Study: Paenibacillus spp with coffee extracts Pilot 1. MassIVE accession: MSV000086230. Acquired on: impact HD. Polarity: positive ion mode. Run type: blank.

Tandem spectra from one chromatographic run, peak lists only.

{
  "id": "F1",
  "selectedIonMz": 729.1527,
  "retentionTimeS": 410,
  "mass_to_charge": [467.097,541.117,285.026,468.098,542.118,685.437,543.118,469.096,686.439,211.002],
  "relInt": [100,77,50,49,45,29,26,22,18,13]
}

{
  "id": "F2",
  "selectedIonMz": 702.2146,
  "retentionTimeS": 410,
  "mass_to_charge": [355.061,299.051,359.020,223.047,356.062,284.997,357.059,225.027,429.082,371.093],
  "relInt": [100,59,46,42,36,35,24,23,20,18]
}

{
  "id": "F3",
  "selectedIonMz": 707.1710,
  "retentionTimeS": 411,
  "mass_to_charge": [707.171,357.059,355.061,356.061,299.051,361.018,223.047,301.048,359.020,284.998],
  "relInt": [100,4,2,2,2,2,2,1,1,1]
}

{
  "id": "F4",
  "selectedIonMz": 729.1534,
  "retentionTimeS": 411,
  "mass_to_charge": [467.098,541.118,285.025,468.098,542.119,543.116,469.097,685.435,359.049,211.002],
  "relInt": [100,81,58,47,42,30,28,18,13,12]
}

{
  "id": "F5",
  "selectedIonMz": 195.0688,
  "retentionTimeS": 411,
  "mass_to_charge": [138.042,195.068,110.044,123.017,109.011,139.045,83.030],
  "relInt": [100,31,25,18,7,6,5]
}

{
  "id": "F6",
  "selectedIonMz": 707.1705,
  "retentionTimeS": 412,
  "mass_to_charge": [707.170,357.059,355.061,356.061,299.050,223.047,361.018,284.997,301.048,359.019],
  "relInt": [100,3,3,2,2,2,2,2,1,1]
}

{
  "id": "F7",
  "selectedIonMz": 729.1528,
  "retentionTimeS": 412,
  "mass_to_charge": [467.097,541.118,285.025,468.098,542.119,469.096,543.117,211.002,359.049,286.026],
  "relInt": [100,77,49,46,40,30,27,12,11,11]
}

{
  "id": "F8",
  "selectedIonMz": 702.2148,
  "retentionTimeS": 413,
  "mass_to_charge": [355.061,299.050,359.020,223.047,356.062,284.997,225.027,357.059,371.093,429.083],
  "relInt": [100,54,46,43,37,34,24,21,20,20]
}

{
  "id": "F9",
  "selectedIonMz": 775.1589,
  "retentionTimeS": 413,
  "mass_to_charge": [707.171,467.098,708.172,541.118,285.026,709.170,468.099,542.120,469.096,543.117],
  "relInt": [100,93,73,68,58,55,39,36,27,26]
}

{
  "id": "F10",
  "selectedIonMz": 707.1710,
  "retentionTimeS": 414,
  "mass_to_charge": [707.171,357.059,355.061,356.062,299.051,223.047,361.018,284.997,301.048,359.020],
  "relInt": [100,4,3,3,2,2,2,2,2,2]
}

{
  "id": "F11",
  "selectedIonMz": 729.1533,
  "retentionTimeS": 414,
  "mass_to_charge": [467.097,541.119,285.026,468.099,542.119,469.096,543.117,211.002,359.047,286.026],
  "relInt": [100,79,50,47,40,28,27,12,12,11]
}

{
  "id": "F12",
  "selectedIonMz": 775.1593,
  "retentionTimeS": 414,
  "mass_to_charge": [707.170,467.097,708.171,541.118,285.025,709.169,468.098,542.118,469.096,543.117],
  "relInt": [100,93,74,68,66,58,44,36,27,26]
}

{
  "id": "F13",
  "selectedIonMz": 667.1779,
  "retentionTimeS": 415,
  "mass_to_charge": [359.019,360.019,239.079,225.027,355.060,167.034,341.008,284.997,149.021,299.051],
  "relInt": [100,33,33,30,25,25,24,22,22,20]
}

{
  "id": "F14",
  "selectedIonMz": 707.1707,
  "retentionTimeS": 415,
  "mass_to_charge": [707.170,357.058,355.061,356.061,299.051,361.017,223.046,301.047,359.019,284.996],
  "relInt": [100,3,2,2,2,2,2,2,1,1]
}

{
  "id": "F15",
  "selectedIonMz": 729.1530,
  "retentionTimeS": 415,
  "mass_to_charge": [467.097,541.118,285.025,468.098,542.120,685.436,469.096,543.117,686.441,211.001],
  "relInt": [100,76,59,45,38,34,27,26,20,11]
}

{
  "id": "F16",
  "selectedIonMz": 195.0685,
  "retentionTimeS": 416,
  "mass_to_charge": [138.042,195.068,110.044,123.017,83.030,109.012,139.047,69.011],
  "relInt": [100,29,24,15,9,4,3,3]
}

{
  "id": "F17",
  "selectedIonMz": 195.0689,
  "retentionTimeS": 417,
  "mass_to_charge": [138.042,195.069,110.043,123.017,83.028,139.043,109.012],
  "relInt": [100,27,23,13,7,6,5]
}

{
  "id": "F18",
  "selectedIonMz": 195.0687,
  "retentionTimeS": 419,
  "mass_to_charge": [138.042,195.068,110.043,123.016,83.030,109.013,111.048],
  "relInt": [100,21,20,17,8,6,2]
}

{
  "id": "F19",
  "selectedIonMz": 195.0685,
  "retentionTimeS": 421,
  "mass_to_charge": [138.042,110.043,195.069,123.016,83.028,139.044,109.012,98.032,154.050],
  "relInt": [100,25,23,12,5,5,4,3,2]
}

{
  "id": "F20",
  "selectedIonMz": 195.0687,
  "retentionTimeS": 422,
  "mass_to_charge": [138.042,195.069,110.044,123.017,83.030,111.029,109.012,139.043],
  "relInt": [100,27,26,17,7,4,4,3]
}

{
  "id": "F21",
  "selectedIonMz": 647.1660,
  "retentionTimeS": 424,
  "mass_to_charge": [647.166,237.063,357.059,355.060,301.047,239.069,238.065,214.952,356.060,299.051],
  "relInt": [100,8,7,6,5,5,4,4,4,4]
}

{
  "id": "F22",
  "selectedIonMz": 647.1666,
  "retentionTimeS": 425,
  "mass_to_charge": [647.166,237.063,357.060,239.064,301.048,356.062,238.065,355.057,299.051,358.059],
  "relInt": [100,10,9,5,5,4,4,3,3,3]
}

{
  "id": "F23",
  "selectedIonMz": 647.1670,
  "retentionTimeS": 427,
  "mass_to_charge": [647.166,357.060,237.063,239.062,356.063,238.064,355.061,301.048,286.995,361.019],
  "relInt": [100,9,7,5,5,5,5,4,3,3]
}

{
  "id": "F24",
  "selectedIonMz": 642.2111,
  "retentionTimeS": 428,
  "mass_to_charge": [355.060,237.064,299.051,284.997,359.020,356.061,238.065,225.027,300.050,223.047],
  "relInt": [100,94,64,51,37,36,28,27,23,22]
}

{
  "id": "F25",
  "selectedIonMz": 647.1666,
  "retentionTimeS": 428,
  "mass_to_charge": [647.167,357.058,237.064,301.049,355.060,239.062,299.051,356.066,184.866,286.993],
  "relInt": [100,8,7,7,6,5,5,5,4,4]
}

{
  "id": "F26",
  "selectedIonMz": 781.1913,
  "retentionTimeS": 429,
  "mass_to_charge": [781.191,356.062,355.062,299.051,357.057,359.020,284.999,647.161,648.166,431.080],
  "relInt": [100,3,2,2,2,1,1,1,1,1]
}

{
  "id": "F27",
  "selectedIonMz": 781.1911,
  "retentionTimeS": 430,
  "mass_to_charge": [781.191,355.061,357.060,299.049,356.063,223.048,284.998,359.019,300.049,361.019],
  "relInt": [100,3,3,3,2,2,2,2,1,1]
}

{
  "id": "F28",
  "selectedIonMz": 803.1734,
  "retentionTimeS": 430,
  "mass_to_charge": [541.119,467.098,359.048,542.120,543.117,468.098,469.096,360.049,285.026,544.118],
  "relInt": [100,75,55,52,38,34,23,16,16,11]
}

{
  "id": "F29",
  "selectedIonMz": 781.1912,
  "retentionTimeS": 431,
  "mass_to_charge": [781.191,355.061,357.060,356.061,299.051,223.047,359.021,284.997,300.050,361.018],
  "relInt": [100,4,4,3,3,2,2,2,2,2]
}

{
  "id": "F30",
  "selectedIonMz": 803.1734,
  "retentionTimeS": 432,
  "mass_to_charge": [541.119,467.097,359.048,542.119,543.117,468.098,469.096,360.048,285.025,544.117],
  "relInt": [100,76,59,57,39,37,23,18,17,13]
}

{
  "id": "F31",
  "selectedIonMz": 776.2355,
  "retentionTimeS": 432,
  "mass_to_charge": [355.061,299.050,359.020,356.062,223.047,284.997,371.093,357.059,429.083,225.028],
  "relInt": [100,49,44,36,32,30,25,18,18,15]
}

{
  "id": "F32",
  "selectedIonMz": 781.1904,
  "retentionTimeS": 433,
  "mass_to_charge": [781.190,355.060,357.059,356.061,299.050,284.997,223.046,359.020,301.048,300.050],
  "relInt": [100,5,5,4,4,2,2,2,2,2]
}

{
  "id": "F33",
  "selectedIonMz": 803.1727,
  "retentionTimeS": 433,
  "mass_to_charge": [541.118,467.097,359.048,542.119,543.117,468.098,469.096,360.049,285.025,544.117],
  "relInt": [100,72,53,52,36,32,21,16,16,11]
}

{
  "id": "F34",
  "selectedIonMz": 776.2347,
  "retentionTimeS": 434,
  "mass_to_charge": [355.061,299.050,359.019,356.062,223.047,284.997,371.093,357.059,429.082,225.027],
  "relInt": [100,49,42,34,30,27,24,20,19,14]
}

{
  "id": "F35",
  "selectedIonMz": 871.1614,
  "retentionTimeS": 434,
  "mass_to_charge": [541.118,467.097,359.048,542.119,468.098,543.117,360.048,783.186,469.093,285.026],
  "relInt": [100,73,69,44,36,30,19,19,17,15]
}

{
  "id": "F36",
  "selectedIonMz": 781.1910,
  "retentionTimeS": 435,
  "mass_to_charge": [781.191,355.061,357.060,356.061,299.051,223.047,359.020,361.018,300.050,301.048],
  "relInt": [100,6,6,4,4,3,3,2,2,2]
}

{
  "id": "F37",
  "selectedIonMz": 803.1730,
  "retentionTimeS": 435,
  "mass_to_charge": [541.119,467.097,359.048,542.119,543.117,468.098,469.096,285.026,360.049,544.117],
  "relInt": [100,73,52,52,36,33,21,16,16,11]
}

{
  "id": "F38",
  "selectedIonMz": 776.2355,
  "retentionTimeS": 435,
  "mass_to_charge": [355.061,299.050,359.020,356.062,223.047,284.997,357.059,371.093,429.082,300.052],
  "relInt": [100,54,46,38,34,27,26,23,19,16]
}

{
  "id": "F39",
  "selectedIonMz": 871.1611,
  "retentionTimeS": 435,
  "mass_to_charge": [541.119,467.098,359.048,542.119,543.117,468.097,469.098,783.191,285.025,360.051],
  "relInt": [100,77,64,46,36,30,20,20,19,19]
}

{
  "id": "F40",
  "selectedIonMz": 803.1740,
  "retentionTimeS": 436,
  "mass_to_charge": [541.119,467.097,542.119,359.048,543.117,468.098,469.096,285.026,360.050,544.118],
  "relInt": [100,73,53,50,37,31,21,17,15,12]
}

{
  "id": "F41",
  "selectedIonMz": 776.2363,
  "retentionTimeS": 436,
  "mass_to_charge": [355.061,299.050,359.020,356.062,284.998,223.047,357.059,371.092,429.082,360.020],
  "relInt": [100,46,42,35,28,27,20,20,19,17]
}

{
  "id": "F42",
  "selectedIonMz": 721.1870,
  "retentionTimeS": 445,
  "mass_to_charge": [721.186,685.435,237.063,357.062,355.060,299.051,359.024,284.996,361.014,356.064],
  "relInt": [100,44,9,7,7,6,5,4,4,4]
}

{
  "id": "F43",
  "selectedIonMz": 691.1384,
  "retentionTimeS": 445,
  "mass_to_charge": [691.138,688.445,687.440,299.052,357.060,172.960,104.965,673.495,223.048,689.574],
  "relInt": [100,7,7,3,3,3,2,2,2,2]
}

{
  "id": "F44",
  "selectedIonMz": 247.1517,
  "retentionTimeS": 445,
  "mass_to_charge": [124.061,148.063,107.032,165.091,125.063,184.871],
  "relInt": [100,18,12,8,4,3]
}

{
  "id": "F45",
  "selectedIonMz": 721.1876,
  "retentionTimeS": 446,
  "mass_to_charge": [721.186,685.436,357.061,237.065,355.061,359.019,239.063,356.061,361.017,360.019],
  "relInt": [100,43,8,7,7,6,5,5,5,5]
}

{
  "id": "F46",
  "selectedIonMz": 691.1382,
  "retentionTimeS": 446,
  "mass_to_charge": [691.138,687.444,688.444,223.047,225.043,301.048,357.063,299.049,214.948,184.869],
  "relInt": [100,5,3,2,2,1,1,1,1,1]
}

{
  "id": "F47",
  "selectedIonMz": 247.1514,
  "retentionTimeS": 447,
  "mass_to_charge": [124.062,148.063,165.092,107.032,125.067,149.060,126.064,176.993],
  "relInt": [100,34,11,10,4,4,3,3]
}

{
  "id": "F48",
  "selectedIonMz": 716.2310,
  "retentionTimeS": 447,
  "mass_to_charge": [355.061,237.064,359.020,299.050,284.998,360.020,356.063,429.083,357.058,238.066],
  "relInt": [100,99,66,62,42,34,31,29,25,25]
}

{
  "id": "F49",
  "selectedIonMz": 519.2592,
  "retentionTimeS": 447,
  "mass_to_charge": [519.259,123.090,444.381,446.395,184.869,104.965,447.390,517.365,517.470,90.946],
  "relInt": [100,10,8,7,5,5,4,4,4,3]
}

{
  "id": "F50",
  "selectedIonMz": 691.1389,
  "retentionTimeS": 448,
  "mass_to_charge": [691.139,687.444,688.443,299.047,223.048,301.050,357.058,355.059,172.958,356.059],
  "relInt": [100,4,3,2,2,2,2,2,1,1]
}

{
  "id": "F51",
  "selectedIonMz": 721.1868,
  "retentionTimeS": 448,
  "mass_to_charge": [721.185,685.434,237.063,357.060,355.061,238.065,361.017,299.050,356.062,239.063],
  "relInt": [100,33,12,11,8,8,6,5,5,5]
}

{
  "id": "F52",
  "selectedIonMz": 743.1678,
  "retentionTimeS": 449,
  "mass_to_charge": [467.096,541.118,299.042,542.119,543.118,468.098,469.094,300.044,225.019,150.994],
  "relInt": [100,95,82,43,41,39,28,20,15,13]
}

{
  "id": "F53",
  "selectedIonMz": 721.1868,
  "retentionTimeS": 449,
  "mass_to_charge": [721.187,685.438,357.060,237.063,355.062,356.061,299.051,239.061,359.018,238.065],
  "relInt": [100,20,12,10,8,6,5,5,5,5]
}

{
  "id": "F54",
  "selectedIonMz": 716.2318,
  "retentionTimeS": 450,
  "mass_to_charge": [237.063,355.061,359.020,299.050,284.996,356.061,429.083,238.063,357.059,341.008],
  "relInt": [100,97,68,45,37,35,29,23,22,21]
}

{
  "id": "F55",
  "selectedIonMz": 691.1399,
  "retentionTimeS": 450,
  "mass_to_charge": [691.140,687.444,688.452,214.953,172.958,689.522,104.966,176.991,186.975,240.950],
  "relInt": [100,34,13,7,7,7,6,6,5,4]
}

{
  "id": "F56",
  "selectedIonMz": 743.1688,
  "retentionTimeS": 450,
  "mass_to_charge": [541.117,299.042,467.099,543.117,468.098,542.119,469.097,300.041,301.037,225.018],
  "relInt": [100,96,89,42,39,32,25,19,18,17]
}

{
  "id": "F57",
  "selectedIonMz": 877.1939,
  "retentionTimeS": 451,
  "mass_to_charge": [541.120,542.121,467.098,543.119,359.049,433.070,468.099,615.141,544.118,434.071],
  "relInt": [100,49,39,35,28,27,17,12,11,11]
}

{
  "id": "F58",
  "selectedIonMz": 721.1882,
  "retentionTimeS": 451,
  "mass_to_charge": [721.186,685.439,357.057,237.064,355.060,361.017,359.019,284.996,299.051,238.065],
  "relInt": [100,62,19,19,13,11,9,8,7,7]
}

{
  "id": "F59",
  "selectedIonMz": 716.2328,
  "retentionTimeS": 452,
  "mass_to_charge": [237.063,355.062,359.020,299.051,284.998,356.062,371.094,223.047,238.065,429.082],
  "relInt": [100,79,71,45,29,28,20,19,17,15]
}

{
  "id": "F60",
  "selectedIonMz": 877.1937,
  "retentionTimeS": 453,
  "mass_to_charge": [541.119,542.120,467.098,543.118,359.048,433.071,468.099,615.140,544.118,469.096],
  "relInt": [100,48,40,34,30,29,15,11,11,10]
}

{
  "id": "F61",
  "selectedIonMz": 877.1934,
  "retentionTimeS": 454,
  "mass_to_charge": [541.119,542.119,467.098,543.118,433.070,359.048,468.099,615.139,544.117,469.096],
  "relInt": [100,49,37,35,29,28,15,11,11,10]
}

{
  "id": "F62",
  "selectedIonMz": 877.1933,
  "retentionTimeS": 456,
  "mass_to_charge": [541.119,542.120,467.098,543.118,359.048,433.070,468.099,615.139,544.118,434.071],
  "relInt": [100,49,37,32,30,28,14,12,11,10]
}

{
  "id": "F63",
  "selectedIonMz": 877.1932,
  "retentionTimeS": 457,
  "mass_to_charge": [541.119,542.120,467.098,543.117,359.049,433.070,468.098,615.140,544.118,469.097],
  "relInt": [100,48,38,33,28,27,15,12,10,10]
}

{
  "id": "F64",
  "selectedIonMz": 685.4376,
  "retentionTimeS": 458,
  "mass_to_charge": [685.437,647.359,519.260,172.961,104.963],
  "relInt": [100,1,1,1,1]
}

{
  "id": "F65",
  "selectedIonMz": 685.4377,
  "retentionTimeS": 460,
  "mass_to_charge": [685.437,647.367,519.262,172.957,520.264,214.949,104.963,268.984,648.367,254.970],
  "relInt": [100,2,1,1,1,1,1,1,1,1]
}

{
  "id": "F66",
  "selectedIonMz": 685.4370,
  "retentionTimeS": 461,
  "mass_to_charge": [685.436,647.362,648.368,519.254,104.964,214.953,240.951],
  "relInt": [100,5,2,1,1,1,1]
}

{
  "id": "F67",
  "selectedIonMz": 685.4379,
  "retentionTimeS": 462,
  "mass_to_charge": [685.436,647.366,648.367,519.261,172.959,214.950,104.963,254.965,186.976,520.265],
  "relInt": [100,5,1,1,1,1,1,1,1,1]
}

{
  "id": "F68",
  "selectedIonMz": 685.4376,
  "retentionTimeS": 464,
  "mass_to_charge": [685.438,647.364,648.367,186.976,172.960,254.971,104.965,519.268,240.955,176.044],
  "relInt": [100,9,3,1,1,1,1,1,1,1]
}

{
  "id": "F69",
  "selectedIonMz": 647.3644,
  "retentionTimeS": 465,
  "mass_to_charge": [647.364,186.975,172.960,240.953,104.964,608.418,254.967,214.951,645.517,176.045],
  "relInt": [100,5,2,2,2,1,1,1,1,1]
}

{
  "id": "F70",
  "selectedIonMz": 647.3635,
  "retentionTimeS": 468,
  "mass_to_charge": [647.365,608.421,186.976,609.425,104.964,176.046,214.950,184.868,228.966,268.985],
  "relInt": [100,25,13,13,11,7,7,7,6,6]
}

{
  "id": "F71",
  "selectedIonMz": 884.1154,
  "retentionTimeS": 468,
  "mass_to_charge": [884.117,240.951,541.123,869.354,869.846,870.109,254.973,869.605,543.116,226.934],
  "relInt": [100,19,18,18,17,15,14,13,12,11]
}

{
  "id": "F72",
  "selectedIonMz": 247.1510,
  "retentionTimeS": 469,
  "mass_to_charge": [124.061,148.063,165.092,107.032,125.064],
  "relInt": [100,21,11,7,4]
}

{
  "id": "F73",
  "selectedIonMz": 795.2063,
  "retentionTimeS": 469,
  "mass_to_charge": [795.206,237.065,355.059,357.060,356.063,359.021,240.953,239.064,172.960,793.430],
  "relInt": [100,12,9,8,8,7,6,5,4,4]
}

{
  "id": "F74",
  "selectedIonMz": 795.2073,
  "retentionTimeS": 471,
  "mass_to_charge": [795.207,237.062,359.021,357.060,355.058,356.061,299.051,239.061,431.080,238.061],
  "relInt": [100,12,9,8,7,7,7,6,4,4]
}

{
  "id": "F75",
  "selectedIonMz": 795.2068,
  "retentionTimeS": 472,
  "mass_to_charge": [795.207,237.062,357.061,355.061,299.054,356.063,239.063,361.018,301.048,238.063],
  "relInt": [100,20,11,11,10,7,7,7,7,7]
}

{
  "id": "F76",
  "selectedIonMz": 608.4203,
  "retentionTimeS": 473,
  "mass_to_charge": [608.420,172.959,186.975,228.968,104.965,240.950,254.967,605.424,176.996,214.948],
  "relInt": [100,4,4,4,3,2,2,2,2,2]
}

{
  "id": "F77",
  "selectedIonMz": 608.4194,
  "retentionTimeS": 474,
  "mass_to_charge": [608.420,104.963,186.977,240.954,172.961,254.971,228.968,268.987,214.950,200.933],
  "relInt": [100,9,7,6,3,3,2,2,2,2]
}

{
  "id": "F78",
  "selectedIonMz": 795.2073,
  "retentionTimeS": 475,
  "mass_to_charge": [795.206,237.063,357.060,355.061,299.051,356.063,239.063,238.065,361.019,360.024],
  "relInt": [100,24,15,15,15,11,9,9,8,8]
}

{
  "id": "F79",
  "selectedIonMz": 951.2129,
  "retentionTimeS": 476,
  "mass_to_charge": [541.119,542.119,543.118,433.070,467.097,615.140,468.098,434.070,544.118,616.141],
  "relInt": [100,49,36,31,31,20,13,13,12,11]
}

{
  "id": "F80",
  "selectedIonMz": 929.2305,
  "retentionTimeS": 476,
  "mass_to_charge": [929.231,795.207,796.208,355.061,356.062,357.059,797.202,359.020,299.051,373.089],
  "relInt": [100,30,22,20,16,13,11,10,9,6]
}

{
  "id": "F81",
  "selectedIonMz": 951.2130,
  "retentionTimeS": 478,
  "mass_to_charge": [541.119,542.119,433.071,543.117,467.097,615.140,468.099,434.071,616.140,507.091],
  "relInt": [100,43,36,34,31,21,13,13,12,12]
}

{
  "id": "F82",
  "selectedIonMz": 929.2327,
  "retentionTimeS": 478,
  "mass_to_charge": [929.230,355.062,356.062,357.060,359.020,299.050,371.094,360.021,284.998,361.018],
  "relInt": [100,26,17,14,9,9,7,6,6,5]
}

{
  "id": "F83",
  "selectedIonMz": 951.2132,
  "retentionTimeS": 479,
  "mass_to_charge": [541.119,542.120,433.070,543.117,467.097,615.139,434.070,468.099,507.091,544.118],
  "relInt": [100,51,38,36,33,21,13,13,12,11]
}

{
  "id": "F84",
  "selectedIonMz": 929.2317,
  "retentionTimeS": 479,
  "mass_to_charge": [929.230,355.061,356.063,357.059,299.049,359.020,371.095,361.018,284.999,360.021],
  "relInt": [100,22,14,11,10,9,7,6,5,5]
}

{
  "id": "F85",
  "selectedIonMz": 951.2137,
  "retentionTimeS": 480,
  "mass_to_charge": [541.119,542.120,433.071,543.118,467.098,615.140,434.070,468.099,507.092,616.141],
  "relInt": [100,50,37,35,32,20,13,12,12,11]
}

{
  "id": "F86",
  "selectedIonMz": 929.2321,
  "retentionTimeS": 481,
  "mass_to_charge": [929.232,355.062,356.062,357.059,359.020,299.050,371.094,284.998,360.020,361.020],
  "relInt": [100,26,17,16,12,11,8,7,7,7]
}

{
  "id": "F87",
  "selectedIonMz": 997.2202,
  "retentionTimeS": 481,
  "mass_to_charge": [541.119,929.232,930.231,931.230,542.120,433.070,543.118,932.229,467.098,615.140],
  "relInt": [100,73,60,60,51,47,35,29,29,21]
}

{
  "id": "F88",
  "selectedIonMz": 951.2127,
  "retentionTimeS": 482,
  "mass_to_charge": [541.119,542.119,543.117,433.070,467.098,615.139,434.071,468.098,616.140,544.116],
  "relInt": [100,48,37,33,30,20,12,11,11,11]
}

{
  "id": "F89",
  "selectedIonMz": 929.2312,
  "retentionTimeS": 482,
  "mass_to_charge": [929.230,355.061,356.062,357.060,299.050,359.020,360.021,429.084,430.083,371.093],
  "relInt": [100,29,20,16,12,11,8,7,7,7]
}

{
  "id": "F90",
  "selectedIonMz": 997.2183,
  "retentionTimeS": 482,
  "mass_to_charge": [541.118,929.230,931.230,930.231,542.119,433.069,543.117,932.231,467.098,615.139],
  "relInt": [100,74,64,61,54,50,41,34,30,24]
}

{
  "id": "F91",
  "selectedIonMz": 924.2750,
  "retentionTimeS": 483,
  "mass_to_charge": [355.061,359.020,371.093,299.050,356.061,429.082,357.059,223.047,284.997,372.094],
  "relInt": [100,39,37,34,31,29,23,18,17,12]
}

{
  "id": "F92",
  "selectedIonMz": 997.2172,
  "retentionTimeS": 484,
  "mass_to_charge": [541.118,929.229,930.230,931.228,542.118,433.070,932.226,543.116,467.097,615.139],
  "relInt": [100,69,55,55,49,45,30,28,27,23]
}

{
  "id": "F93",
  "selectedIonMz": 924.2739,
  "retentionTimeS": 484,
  "mass_to_charge": [355.061,299.049,359.019,356.061,371.093,429.080,357.058,284.998,223.047,430.085],
  "relInt": [100,36,34,33,26,24,22,15,14,12]
}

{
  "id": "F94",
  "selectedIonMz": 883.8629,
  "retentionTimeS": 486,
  "mass_to_charge": [883.865,869.356,254.967,869.609,172.958,816.051,435.283,880.599,869.845,217.051],
  "relInt": [100,22,17,11,11,10,10,10,9,9]
}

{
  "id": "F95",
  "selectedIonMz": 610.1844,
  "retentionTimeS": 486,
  "mass_to_charge": [355.061,284.996,239.080,356.059,299.049,221.066,167.033,149.021,357.058,418.989],
  "relInt": [100,55,54,43,42,23,23,22,18,17]
}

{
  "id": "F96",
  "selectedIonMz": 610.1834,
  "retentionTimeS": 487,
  "mass_to_charge": [355.060,299.049,239.079,356.061,284.996,167.033,221.067,418.988,357.059,285.996],
  "relInt": [100,43,41,38,38,20,19,18,17,15]
}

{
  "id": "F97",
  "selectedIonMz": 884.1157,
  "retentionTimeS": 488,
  "mass_to_charge": [884.110,240.951,869.342,869.871,869.608,699.473,454.953,512.995,493.312,816.065],
  "relInt": [100,17,13,11,11,9,9,8,8,8]
}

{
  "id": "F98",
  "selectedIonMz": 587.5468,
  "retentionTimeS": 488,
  "mass_to_charge": [587.547,519.260,585.445,520.258,104.963,172.957,90.947,176.044,521.260,186.978],
  "relInt": [100,48,31,18,8,6,4,4,4,3]
}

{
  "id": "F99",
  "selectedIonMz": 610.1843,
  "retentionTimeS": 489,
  "mass_to_charge": [355.061,239.080,284.996,299.051,356.060,167.034,149.022,221.067,418.990,357.059],
  "relInt": [100,56,54,50,38,26,26,23,20,18]
}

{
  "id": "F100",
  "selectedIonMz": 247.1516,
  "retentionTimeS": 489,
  "mass_to_charge": [124.061,148.063,107.032,165.091,125.062,166.985],
  "relInt": [100,27,10,7,7,3]
}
